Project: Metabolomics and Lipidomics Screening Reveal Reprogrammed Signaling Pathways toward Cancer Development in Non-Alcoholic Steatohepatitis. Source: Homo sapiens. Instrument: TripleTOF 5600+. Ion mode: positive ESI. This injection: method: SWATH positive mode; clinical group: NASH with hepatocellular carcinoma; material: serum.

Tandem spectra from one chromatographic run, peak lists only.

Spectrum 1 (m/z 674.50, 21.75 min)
184.0750 (259)
313.2776 (149)
331.2845 (240)
341.1862 (195)
353.2685 (719)
354.2704 (211)
357.1586 (139)
369.2409 (174)
413.3073 (252)
607.3950 (172)
637.3041 (168)
650.4449 (290)
651.2838 (136)
651.4604 (641)
651.5331 (224)
652.4593 (418)
653.4052 (311)
653.4783 (175)
654.4547 (146)
655.4045 (173)
656.4150 (126)
657.4019 (290)
657.4661 (111)
658.4501 (119)
659.3696 (148)
659.4431 (126)
660.4385 (125)
661.4208 (363)
661.5123 (230)
662.4341 (208)
663.4470 (999)
664.4525 (514)
665.4381 (462)
666.4427 (279)
667.4327 (227)
669.3975 (270)

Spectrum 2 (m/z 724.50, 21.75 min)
184.0745 (999)
185.0779 (116)
669.3969 (70)
682.4634 (64)
701.4266 (167)
702.4336 (107)
702.5359 (135)
703.4350 (98)
703.5718 (426)
704.4744 (77)
704.5818 (166)
705.4778 (123)
705.5796 (64)
706.5078 (253)
707.3632 (85)
707.5093 (605)
708.5118 (319)
709.4911 (212)
711.4459 (176)
712.4238 (61)
713.4693 (133)
714.4716 (82)
715.4706 (109)
715.5775 (57)
716.4945 (66)
717.4736 (61)
717.5632 (148)
718.5302 (125)
719.5294 (102)
719.5953 (56)
721.4857 (86)
722.4875 (59)

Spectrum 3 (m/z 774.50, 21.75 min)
184.0735 (999)
623.4985 (197)
709.4811 (186)
751.5680 (196)
752.5444 (275)
753.4922 (120)
753.5751 (112)
754.5282 (235)
755.4483 (125)
755.5422 (197)
756.5541 (956)
757.5544 (663)
758.5573 (248)
759.2452 (92)
759.5700 (202)
760.5872 (294)
761.5701 (422)
762.5195 (177)
763.5519 (175)
764.5253 (302)
765.5408 (103)
767.3630 (122)
767.5400 (895)
768.5493 (565)
769.5402 (325)
770.5460 (156)
771.5217 (177)
772.5752 (263)

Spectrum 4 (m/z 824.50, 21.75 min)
184.0735 (428)
575.5012 (145)
576.4977 (63)
577.5263 (78)
785.4617 (83)
800.5918 (114)
801.5597 (96)
802.5136 (107)
802.5751 (90)
803.5470 (90)
804.5615 (482)
805.5569 (374)
806.5668 (999)
807.5707 (614)
808.5740 (306)
809.5551 (195)
810.5687 (90)
811.5167 (135)
812.5209 (131)
813.3520 (70)
813.6175 (81)
814.5585 (244)
815.5507 (249)
816.5712 (282)
817.4805 (62)
817.5468 (223)
818.5149 (413)
819.5223 (280)
820.5246 (400)
821.5455 (194)
822.5538 (240)

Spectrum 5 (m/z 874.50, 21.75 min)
298.9940 (131)
575.5016 (387)
576.5153 (188)
577.5204 (200)
599.5070 (267)
601.5175 (243)
603.5341 (522)
604.5384 (263)
605.5403 (168)
627.5393 (306)
851.5476 (210)
852.5286 (336)
853.5547 (453)
854.5701 (352)
855.5316 (185)
855.5839 (164)
856.5502 (240)
857.5220 (483)
858.5338 (207)
859.5320 (240)
861.5406 (189)
862.6231 (305)
863.6504 (204)
864.5734 (161)
864.6790 (135)
865.6240 (190)
866.5847 (336)
867.5922 (296)
868.5753 (296)
869.5579 (303)
870.6071 (999)
871.6044 (581)
872.6234 (135)
874.4980 (540)

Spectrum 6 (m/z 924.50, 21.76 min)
307.2650 (133)
341.2983 (95)
625.5066 (122)
627.5311 (450)
628.5405 (240)
629.5506 (141)
887.5773 (124)
901.5240 (652)
901.6347 (92)
902.5242 (320)
903.5444 (224)
904.5711 (118)
905.5419 (89)
907.5404 (110)
909.5591 (251)
910.5148 (151)
910.5981 (527)
911.4454 (236)
911.5951 (382)
912.4468 (96)
912.5921 (137)
913.5860 (285)
914.4537 (163)
914.6371 (999)
915.6415 (539)
916.6160 (293)
919.4398 (145)
919.5984 (174)
921.4969 (123)
922.0210 (93)
922.4930 (122)
924.5046 (97)

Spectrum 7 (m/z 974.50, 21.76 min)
307.2673 (138)
513.3624 (154)
521.2531 (108)
529.3340 (125)
541.2805 (130)
563.2511 (162)
941.6093 (107)
950.6074 (135)
951.6564 (184)
953.6807 (124)
954.6373 (999)
955.6414 (455)
956.6334 (195)
957.5680 (109)
957.6343 (195)
957.7095 (140)
958.1442 (108)
958.6671 (495)
959.6468 (587)
960.5782 (125)
960.6620 (239)
961.4510 (200)
962.4701 (173)
963.4834 (447)
963.6124 (212)
964.5062 (212)
964.6432 (152)
965.4802 (168)
966.4924 (130)
966.6761 (125)
967.6082 (196)
970.6005 (142)
971.6371 (168)
972.5256 (126)

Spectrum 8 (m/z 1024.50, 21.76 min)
491.3752 (92)
505.3252 (113)
513.3608 (226)
521.4045 (95)
525.3569 (92)
529.3284 (124)
530.3269 (85)
531.3365 (169)
535.3848 (103)
541.3817 (99)
545.3323 (88)
549.3518 (102)
551.3690 (132)
557.3566 (127)
559.3939 (193)
563.3353 (98)
567.2817 (131)
575.3740 (96)
577.3816 (166)
581.3474 (127)
590.3400 (83)
1001.6263 (98)
1002.6802 (98)
1003.6561 (203)
1004.6094 (131)
1006.6551 (101)
1007.6608 (91)
1012.6351 (102)
1015.6353 (84)
1016.6350 (131)
1019.5869 (999)
1020.6002 (352)
1021.5190 (114)
1021.6074 (217)
1022.5961 (154)
1022.7589 (287)

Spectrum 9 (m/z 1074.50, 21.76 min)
529.3325 (108)
539.4308 (98)
555.4044 (99)
557.3516 (95)
561.2177 (96)
562.4188 (122)
574.3664 (93)
575.3647 (184)
577.3768 (214)
579.3885 (98)
597.3289 (110)
613.3204 (116)
617.3814 (93)
619.4081 (105)
657.3892 (120)
1051.6671 (101)
1051.7476 (111)
1053.5062 (122)
1053.6443 (107)
1059.6447 (122)
1059.7537 (132)
1061.6320 (122)
1063.6124 (999)
1064.5958 (297)
1064.6450 (542)
1065.5573 (189)
1065.6387 (220)
1065.7505 (101)
1066.5709 (163)
1066.6638 (311)
1067.6492 (343)
1068.6141 (189)
1068.6801 (209)
1069.6487 (143)
1069.7297 (112)
1070.6906 (199)

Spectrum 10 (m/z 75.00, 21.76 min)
51.0233 (49)
53.0019 (204)
53.0387 (55)
55.0563 (28)
58.0638 (45)
58.8743 (24)
59.0491 (999)
60.0488 (122)
60.0806 (42)
61.0301 (99)
65.0362 (50)
69.0435 (131)
70.0638 (32)
72.0436 (47)
72.0818 (35)
73.0646 (53)

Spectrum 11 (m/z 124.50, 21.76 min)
51.0225 (93)
55.0173 (129)
55.0527 (289)
57.0691 (95)
58.0644 (248)
59.0481 (999)
59.0715 (174)
60.0435 (124)
64.0141 (92)
65.0376 (526)
67.0526 (107)
70.0645 (105)
72.0800 (213)
73.0630 (444)
77.0379 (220)
79.0522 (240)
80.0478 (116)
81.0687 (131)
83.0832 (95)
91.0522 (283)
92.0514 (105)
93.0335 (196)
93.0598 (251)
94.0344 (100)
95.0840 (162)
97.0984 (134)
100.0751 (104)
107.0782 (247)
108.0802 (260)
109.0099 (228)
114.0899 (189)
118.0848 (905)
120.0841 (115)
121.0270 (411)
121.0888 (137)
122.0956 (328)

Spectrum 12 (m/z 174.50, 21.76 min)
55.0531 (122)
57.0681 (102)
67.0535 (80)
69.0686 (100)
73.0633 (102)
79.0537 (133)
81.0677 (69)
91.0540 (91)
93.0624 (154)
95.0828 (78)
102.0903 (120)
107.0796 (98)
117.0613 (101)
121.0287 (71)
125.0545 (88)
130.0669 (64)
131.0800 (74)
135.1093 (96)
136.0931 (75)
141.0608 (65)
149.0234 (385)
150.0261 (99)
151.1101 (77)
152.1445 (70)
153.1225 (65)
157.0825 (69)
158.0981 (132)
158.1534 (999)
159.1562 (103)
161.0911 (77)
162.0958 (62)
163.0406 (134)
163.1485 (62)
164.1441 (70)
169.1262 (71)
170.0989 (121)

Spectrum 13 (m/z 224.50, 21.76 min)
55.0547 (114)
67.0537 (208)
69.0693 (123)
77.0390 (108)
79.0545 (190)
81.0702 (220)
91.0539 (214)
93.0697 (347)
95.0858 (240)
107.0858 (194)
117.0690 (132)
119.0855 (158)
121.1022 (176)
123.1139 (134)
129.0733 (131)
131.0855 (134)
133.1013 (151)
135.0798 (172)
135.1170 (136)
145.1005 (191)
149.0235 (521)
149.0971 (149)
155.0768 (148)
159.0703 (156)
161.1339 (96)
163.1482 (358)
177.1314 (126)
189.1651 (171)
205.1585 (999)
206.1612 (100)
207.1728 (154)
212.1174 (120)
217.1056 (175)
219.1754 (135)
220.1821 (293)
221.1868 (95)

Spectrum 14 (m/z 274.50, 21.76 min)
55.0539 (39)
57.0692 (60)
67.0531 (100)
69.0688 (49)
71.0848 (29)
79.0536 (29)
81.0692 (130)
83.0836 (44)
93.0685 (46)
95.0847 (130)
97.1003 (46)
107.0850 (41)
109.0994 (66)
119.0836 (32)
121.0282 (37)
121.0998 (66)
123.1150 (66)
133.1000 (51)
135.1160 (47)
137.1306 (50)
147.1156 (43)
149.0224 (999)
149.1309 (41)
150.0259 (92)
161.1321 (32)
163.1471 (37)
205.0846 (73)
219.2095 (31)
233.2260 (41)
245.2244 (74)
251.2001 (43)
256.2998 (46)
257.2455 (44)
263.2372 (113)
265.2460 (29)
270.2773 (91)

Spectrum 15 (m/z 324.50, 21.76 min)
55.0548 (32)
57.0700 (194)
67.0541 (61)
69.0701 (63)
71.0857 (190)
81.0700 (109)
83.0858 (83)
85.1012 (143)
95.0863 (191)
96.0892 (22)
97.1015 (59)
99.1166 (25)
109.1016 (114)
111.1172 (30)
123.1170 (91)
125.1329 (28)
137.1327 (59)
151.1479 (32)
165.1637 (21)
221.2252 (63)
239.2377 (554)
240.2414 (217)
241.2452 (22)
257.2485 (202)
258.2536 (40)
279.2334 (22)
304.3005 (20)
312.2893 (20)
312.3632 (118)
313.2745 (999)
314.2779 (880)
315.2802 (98)

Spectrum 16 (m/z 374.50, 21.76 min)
95.0843 (28)
119.0858 (33)
133.0951 (51)
145.1031 (31)
149.0225 (141)
181.0545 (27)
195.1254 (29)
266.9992 (34)
279.2359 (34)
315.2768 (41)
331.2635 (26)
333.2973 (51)
337.3117 (67)
341.2462 (29)
343.2704 (40)
345.2757 (30)
353.2670 (999)
354.2704 (349)
354.3405 (87)
355.0750 (59)
355.2747 (100)
356.2490 (31)
356.3246 (29)
357.1581 (57)
357.2803 (50)
359.2948 (44)
361.3079 (71)
363.3105 (87)
365.2910 (36)
367.3287 (31)
368.3192 (29)
368.3814 (27)
369.2420 (263)
370.2445 (66)
371.2539 (51)
371.3153 (29)

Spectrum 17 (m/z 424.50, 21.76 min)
133.0983 (141)
135.1169 (123)
163.1495 (129)
175.1466 (121)
185.1190 (270)
361.3113 (199)
369.3116 (188)
373.3147 (130)
375.3246 (162)
377.3415 (186)
383.2912 (134)
385.3126 (565)
386.3215 (186)
387.3272 (809)
388.3322 (227)
389.3373 (240)
391.3172 (179)
395.3491 (200)
401.3372 (423)
402.3288 (150)
403.3549 (927)
404.3488 (316)
405.3436 (999)
406.3477 (374)
407.3195 (298)
409.3134 (133)
411.3287 (376)
413.3419 (463)
414.3491 (126)
415.3109 (311)
415.3555 (134)
417.3418 (366)
419.3266 (413)
420.3189 (152)
421.3400 (716)
422.3350 (220)

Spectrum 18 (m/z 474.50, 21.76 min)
223.1709 (430)
263.2398 (336)
279.2315 (452)
281.2490 (455)
293.2479 (364)
319.2633 (328)
377.3431 (331)
389.3445 (348)
395.3524 (867)
401.3432 (385)
403.3586 (688)
405.3731 (446)
411.3320 (326)
413.3432 (913)
414.3484 (357)
415.3568 (351)
419.3519 (414)
429.3416 (525)
431.3557 (999)
432.3596 (392)
433.3696 (320)
437.3458 (634)
439.3568 (347)
441.3715 (428)
445.3324 (371)
447.3495 (633)
449.3632 (962)
450.3697 (378)
455.3557 (639)
457.3679 (418)
461.3217 (535)
463.3439 (975)
464.3485 (371)
465.3637 (670)
467.3747 (794)
468.3839 (341)

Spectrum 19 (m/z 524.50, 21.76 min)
279.2327 (213)
281.2498 (299)
389.3418 (177)
403.3608 (225)
405.3038 (183)
407.3186 (218)
465.3743 (227)
467.3901 (245)
473.3648 (260)
475.3852 (277)
483.3856 (294)
485.3998 (327)
491.3744 (198)
493.3911 (205)
499.3816 (195)
501.3956 (999)
502.3990 (398)
503.3142 (185)
503.4098 (674)
504.4138 (334)
505.3322 (744)
506.3343 (279)
507.3487 (420)
508.3519 (212)
509.3828 (438)
511.4071 (191)
513.3582 (841)
514.3616 (294)
515.3719 (444)
516.3754 (181)
517.3887 (497)
518.3925 (173)
519.4060 (841)
520.4104 (384)
521.4218 (745)
522.4247 (296)

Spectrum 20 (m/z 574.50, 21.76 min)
279.2336 (439)
280.2382 (109)
501.3974 (103)
519.4067 (196)
521.4244 (204)
537.4156 (145)
539.4370 (157)
550.6324 (635)
551.3732 (563)
551.6366 (259)
552.3814 (320)
553.3888 (278)
554.3929 (131)
555.3510 (283)
556.3510 (105)
557.3648 (763)
557.4517 (103)
558.3706 (329)
559.3881 (865)
559.4658 (281)
560.3922 (335)
560.4744 (189)
561.4123 (999)
562.4195 (293)
562.4828 (110)
563.2672 (693)
563.4310 (241)
564.2700 (275)
564.4257 (106)
565.4363 (125)
567.2831 (131)
569.2983 (120)
569.4226 (132)
570.4278 (103)
571.3464 (118)
571.4294 (113)

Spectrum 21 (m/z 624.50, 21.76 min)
277.2176 (205)
279.2321 (501)
281.2464 (331)
355.0711 (307)
557.4547 (254)
571.4370 (221)
573.4457 (292)
575.4595 (362)
589.4494 (265)
591.4651 (339)
601.3887 (421)
601.4825 (330)
602.4763 (245)
603.4156 (605)
603.5210 (398)
604.4194 (249)
604.4933 (258)
605.4305 (662)
606.4316 (411)
607.4515 (477)
608.4517 (300)
609.4623 (541)
610.1833 (460)
611.1832 (237)
611.4000 (442)
612.1788 (203)
613.3228 (302)
613.4331 (428)
614.4370 (332)
615.4500 (987)
616.4537 (465)
617.4556 (999)
618.4636 (459)
619.4780 (877)
620.4815 (446)
621.4189 (547)

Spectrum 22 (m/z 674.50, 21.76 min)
184.0717 (193)
313.2744 (246)
331.2842 (301)
348.3109 (131)
353.2673 (999)
354.2686 (240)
369.2372 (246)
413.3075 (110)
607.3962 (106)
619.4054 (100)
650.4520 (338)
651.2819 (114)
651.4572 (739)
651.5302 (114)
652.4640 (375)
652.5287 (112)
653.4457 (388)
654.4500 (152)
655.3995 (266)
657.4109 (340)
658.3987 (164)
658.4951 (113)
659.3982 (218)
659.4715 (134)
660.4461 (104)
661.4225 (400)
661.5205 (170)
662.4078 (118)
663.4437 (747)
664.4443 (446)
665.4412 (437)
666.4382 (158)
667.3725 (155)
669.3889 (322)
671.4091 (230)
672.4326 (133)

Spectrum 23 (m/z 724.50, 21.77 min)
184.0737 (999)
185.0757 (76)
701.4127 (199)
701.5486 (146)
702.4185 (97)
702.5141 (74)
703.4513 (104)
703.5714 (414)
704.4669 (56)
704.5717 (257)
705.4854 (83)
705.5639 (118)
706.4993 (248)
707.5054 (699)
708.5034 (409)
709.4948 (169)
710.5034 (77)
711.4866 (96)
712.4920 (56)
713.4602 (57)
714.4727 (82)
715.4803 (77)
716.4656 (61)
716.5560 (93)
717.3105 (59)
717.4821 (88)
717.5810 (127)
718.5676 (143)
719.5655 (97)
720.5546 (94)
721.4673 (59)
722.4857 (110)

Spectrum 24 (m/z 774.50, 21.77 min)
184.0733 (999)
185.0781 (117)
623.5123 (134)
708.4728 (171)
751.5632 (440)
752.5521 (272)
753.4851 (154)
754.5265 (240)
755.5484 (286)
756.5549 (895)
757.5500 (680)
758.2154 (129)
758.5551 (443)
759.2288 (129)
759.5587 (269)
760.5718 (480)
761.4816 (119)
761.5750 (279)
762.5693 (293)
764.5269 (151)
765.5305 (245)
766.5132 (203)
766.6726 (96)
767.5413 (955)
768.5436 (694)
769.5411 (368)
770.5343 (318)
771.5287 (233)
772.5662 (381)

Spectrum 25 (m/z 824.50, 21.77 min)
184.0729 (386)
551.4987 (86)
575.5038 (170)
576.5090 (107)
577.5112 (65)
578.5280 (68)
759.4453 (65)
797.5421 (78)
800.5771 (137)
801.5881 (104)
802.5402 (222)
803.5220 (107)
803.6041 (69)
804.5666 (425)
805.5631 (374)
806.5690 (999)
807.5770 (526)
808.5746 (187)
809.4894 (88)
809.5640 (100)
810.5203 (88)
810.5940 (74)
811.5178 (143)
812.5750 (111)
813.3405 (77)
813.5850 (66)
814.5540 (237)
815.5536 (188)
816.5753 (110)
817.5374 (150)
818.5117 (355)
819.5154 (185)
820.5303 (198)
821.5136 (104)
822.5479 (200)

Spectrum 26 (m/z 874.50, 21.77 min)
575.4963 (407)
576.5072 (209)
577.5271 (219)
599.5115 (174)
601.5191 (243)
603.5316 (658)
604.5330 (220)
627.5346 (200)
851.5195 (121)
852.5397 (325)
853.5592 (249)
854.5183 (127)
854.5740 (284)
855.5536 (228)
856.5466 (240)
857.5307 (541)
858.5308 (148)
859.5428 (366)
860.5516 (151)
861.5115 (143)
862.6392 (392)
863.6416 (205)
864.5951 (163)
865.5565 (286)
866.5837 (267)
867.5795 (451)
868.5441 (298)
869.5460 (369)
870.6172 (999)
871.5980 (743)
872.5599 (301)
874.4882 (581)

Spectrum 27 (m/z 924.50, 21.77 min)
307.2658 (152)
625.5217 (154)
627.5397 (530)
628.5477 (214)
629.5446 (150)
900.5314 (156)
901.5130 (877)
902.5321 (601)
903.5348 (500)
904.5668 (179)
905.4954 (212)
906.5346 (282)
909.5497 (339)
910.5986 (644)
911.4464 (307)
911.5378 (171)
911.5955 (366)
911.6992 (125)
912.4755 (167)
912.6060 (126)
912.6721 (131)
913.4481 (310)
913.5958 (171)
913.6631 (139)
914.4294 (136)
914.6439 (999)
915.6415 (772)
916.6105 (443)
918.6606 (153)
919.4827 (145)
919.6105 (199)
920.6026 (135)

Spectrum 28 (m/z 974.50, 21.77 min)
307.2599 (110)
513.3518 (142)
525.3532 (62)
529.3184 (67)
951.4332 (64)
951.5498 (103)
953.5939 (120)
954.6237 (999)
955.6389 (470)
956.6498 (256)
957.5489 (87)
958.6639 (356)
959.5763 (84)
959.6609 (211)
960.5612 (62)
960.6330 (81)
961.5176 (75)
962.4451 (75)
963.4767 (218)
963.6004 (85)
964.4744 (205)
964.6310 (100)
965.4760 (65)
965.5411 (72)
965.6830 (78)
966.5204 (75)
967.1699 (62)
967.2283 (65)
967.5286 (104)
970.6528 (78)
971.4589 (121)

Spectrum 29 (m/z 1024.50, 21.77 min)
517.2704 (50)
541.3806 (46)
567.2747 (56)
597.3246 (69)
625.2754 (61)
1000.6213 (72)
1000.6704 (87)
1001.6479 (117)
1002.6746 (174)
1003.6207 (224)
1004.6242 (92)
1006.4793 (67)
1007.6428 (67)
1008.6528 (77)
1009.6386 (74)
1010.5157 (45)
1010.6266 (45)
1011.6450 (70)
1012.6565 (45)
1015.5654 (60)
1017.5114 (55)
1018.6766 (133)
1019.5845 (999)
1020.5997 (587)
1021.5075 (45)
1021.6097 (188)
1022.5656 (93)
1022.7498 (244)

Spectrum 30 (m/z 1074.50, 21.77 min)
529.3219 (76)
559.3901 (153)
578.3869 (86)
591.3209 (93)
605.2361 (101)
633.2712 (100)
637.3205 (97)
1052.6525 (160)
1053.4425 (85)
1053.5861 (80)
1054.7079 (115)
1055.4144 (129)
1055.6792 (94)
1056.5472 (160)
1057.7046 (85)
1058.6488 (138)
1060.6410 (89)
1061.5956 (85)
1061.6677 (116)
1062.6542 (107)
1063.6140 (999)
1064.6259 (760)
1064.7566 (126)
1065.5905 (252)
1066.6035 (81)
1066.6729 (116)
1067.6377 (469)
1068.6671 (198)
1069.5906 (176)
1069.6685 (136)
1070.5852 (89)
1070.8208 (80)
1071.6029 (77)
1071.7074 (98)
1072.8062 (81)

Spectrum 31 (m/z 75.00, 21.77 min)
51.0174 (23)
51.9920 (21)
52.0295 (36)
53.0018 (192)
53.0373 (83)
55.0535 (41)
56.0506 (43)
57.0549 (34)
58.0293 (45)
59.0490 (999)
60.0461 (131)
61.0286 (106)
65.0365 (29)
67.0536 (45)
69.0422 (123)
70.0647 (54)

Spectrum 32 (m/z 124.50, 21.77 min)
51.0238 (140)
53.0389 (147)
55.0553 (315)
57.0710 (103)
58.0658 (826)
59.0496 (864)
59.0722 (167)
60.0478 (178)
61.0301 (112)
65.0386 (620)
67.0532 (214)
69.0711 (109)
70.0655 (148)
72.0816 (403)
73.0656 (384)
77.0383 (457)
78.0485 (111)
79.0517 (387)
81.0679 (282)
83.0465 (125)
91.0543 (300)
93.0343 (107)
93.0585 (408)
97.1016 (161)
100.1134 (104)
103.0519 (105)
105.0687 (134)
107.0739 (196)
108.0819 (319)
109.0108 (375)
109.0758 (102)
118.0875 (999)
120.0865 (136)
121.0304 (360)
121.0922 (136)
122.0975 (419)

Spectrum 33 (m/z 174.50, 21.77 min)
55.0544 (123)
57.0692 (95)
67.0538 (73)
69.0709 (97)
73.0653 (70)
77.0389 (68)
81.0700 (88)
83.0858 (68)
91.0532 (128)
93.0700 (95)
95.0851 (70)
102.0919 (118)
107.0849 (87)
117.0583 (101)
119.0847 (82)
120.0827 (77)
121.1005 (79)
125.0955 (68)
128.0641 (82)
133.1024 (65)
135.0436 (71)
135.1055 (133)
141.0717 (77)
142.0782 (69)
149.0245 (325)
149.0994 (80)
154.0788 (127)
157.0847 (73)
158.1540 (999)
159.0825 (105)
159.1574 (77)
162.1189 (119)
163.0384 (83)
163.1229 (77)
170.0963 (125)
171.1152 (73)

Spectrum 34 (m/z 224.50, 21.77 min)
55.0537 (173)
67.0528 (221)
77.0373 (192)
79.0525 (237)
81.0678 (349)
91.0528 (280)
93.0676 (458)
95.0845 (405)
107.0846 (266)
109.1001 (198)
117.0678 (177)
119.0848 (204)
121.0285 (146)
121.1025 (214)
129.0661 (148)
131.0854 (181)
133.1007 (153)
135.0794 (145)
135.1167 (184)
145.1029 (191)
149.0224 (873)
149.0971 (278)
158.0300 (149)
159.0685 (218)
161.1308 (165)
163.1492 (403)
177.0553 (169)
189.1636 (155)
203.1412 (166)
205.1600 (999)
206.1636 (261)
207.1739 (220)
217.1074 (162)
219.1739 (218)
220.1812 (371)
221.1490 (152)

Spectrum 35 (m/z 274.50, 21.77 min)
57.0679 (36)
67.0533 (33)
81.0678 (44)
95.0841 (40)
119.0832 (27)
121.0262 (34)
121.0991 (31)
123.1156 (27)
133.0982 (29)
135.1154 (40)
137.1306 (24)
147.1160 (22)
149.0215 (999)
149.1319 (28)
150.0254 (116)
159.1167 (23)
205.0853 (78)
219.2105 (21)
245.2235 (21)
251.1949 (31)
253.1626 (22)
256.2952 (51)
261.2196 (38)
263.2359 (44)
267.1852 (21)
268.2619 (23)
270.2760 (60)

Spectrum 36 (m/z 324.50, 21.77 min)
55.0535 (27)
57.0691 (126)
67.0536 (42)
69.0698 (41)
71.0849 (115)
81.0691 (68)
83.0848 (52)
85.1006 (83)
95.0845 (108)
97.1002 (28)
109.1002 (64)
123.1164 (62)
137.1317 (41)
151.1454 (28)
221.2266 (43)
239.2349 (414)
240.2399 (123)
257.2466 (137)
258.2474 (26)
279.2301 (21)
312.3614 (107)
313.2721 (868)
314.2751 (999)
315.2793 (70)

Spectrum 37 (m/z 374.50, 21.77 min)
81.0702 (31)
95.0849 (33)
119.0849 (28)
133.0968 (25)
147.1178 (25)
149.0230 (114)
175.1471 (24)
195.1207 (30)
266.9995 (26)
315.2785 (53)
331.2602 (33)
333.2846 (43)
337.3109 (36)
338.3329 (31)
345.2780 (30)
352.2443 (27)
353.2652 (999)
354.2704 (338)
354.3375 (56)
355.0750 (33)
355.2718 (118)
355.3342 (28)
356.2592 (38)
357.1636 (40)
357.2679 (45)
359.3019 (36)
361.3085 (54)
363.3091 (51)
367.3307 (24)
368.3190 (34)
368.3893 (24)
369.2392 (284)
369.3242 (27)
370.2372 (98)
371.2400 (56)
371.3061 (28)

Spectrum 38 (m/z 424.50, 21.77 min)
133.0981 (138)
135.1148 (126)
161.1304 (127)
171.1287 (179)
199.1547 (158)
291.2278 (130)
319.2595 (203)
361.3080 (223)
367.2969 (162)
369.3083 (178)
375.3247 (236)
377.3385 (258)
383.2914 (156)
385.3095 (525)
386.3129 (170)
387.3245 (904)
388.3279 (372)
389.3330 (286)
391.3177 (201)
395.3467 (155)
401.3328 (399)
402.3406 (150)
403.3520 (776)
404.3375 (334)
405.3373 (999)
406.3403 (297)
407.3209 (220)
409.3064 (119)
411.3257 (398)
413.3394 (398)
414.3401 (155)
415.3391 (375)
417.3350 (202)
419.3246 (328)
421.3348 (559)
422.3324 (258)

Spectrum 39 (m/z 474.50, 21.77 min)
223.1672 (420)
263.2333 (310)
279.2286 (371)
281.2450 (437)
377.3383 (338)
389.3383 (341)
395.3486 (773)
401.3385 (333)
403.3548 (741)
405.3668 (314)
411.3287 (356)
413.3387 (885)
414.3441 (335)
415.3527 (333)
417.3625 (333)
419.3477 (431)
429.3379 (562)
431.3521 (999)
432.3542 (462)
433.3629 (365)
437.3420 (750)
439.3517 (376)
441.3684 (414)
445.3287 (354)
447.3465 (614)
449.3606 (883)
450.3652 (427)
455.3513 (745)
457.3651 (483)
459.3766 (338)
461.3095 (541)
463.3385 (921)
464.3462 (348)
465.3567 (683)
467.3702 (848)
468.3747 (317)

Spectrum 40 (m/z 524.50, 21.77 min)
279.2298 (272)
281.2444 (372)
317.2641 (196)
389.3253 (201)
403.3542 (258)
405.2979 (198)
407.3134 (205)
455.3623 (200)
457.3675 (192)
465.3690 (248)
467.3835 (258)
473.3617 (259)
475.3808 (332)
483.3823 (309)
485.3930 (381)
491.3734 (239)
493.3866 (274)
499.3775 (215)
501.3915 (999)
502.3938 (450)
503.4034 (732)
504.4102 (372)
505.3259 (720)
506.3338 (293)
507.3453 (498)
509.3773 (484)
510.3821 (199)
513.3527 (843)
514.3581 (403)
515.3683 (482)
517.3870 (446)
518.3904 (187)
519.4014 (935)
520.4058 (447)
521.4172 (773)
522.4199 (367)
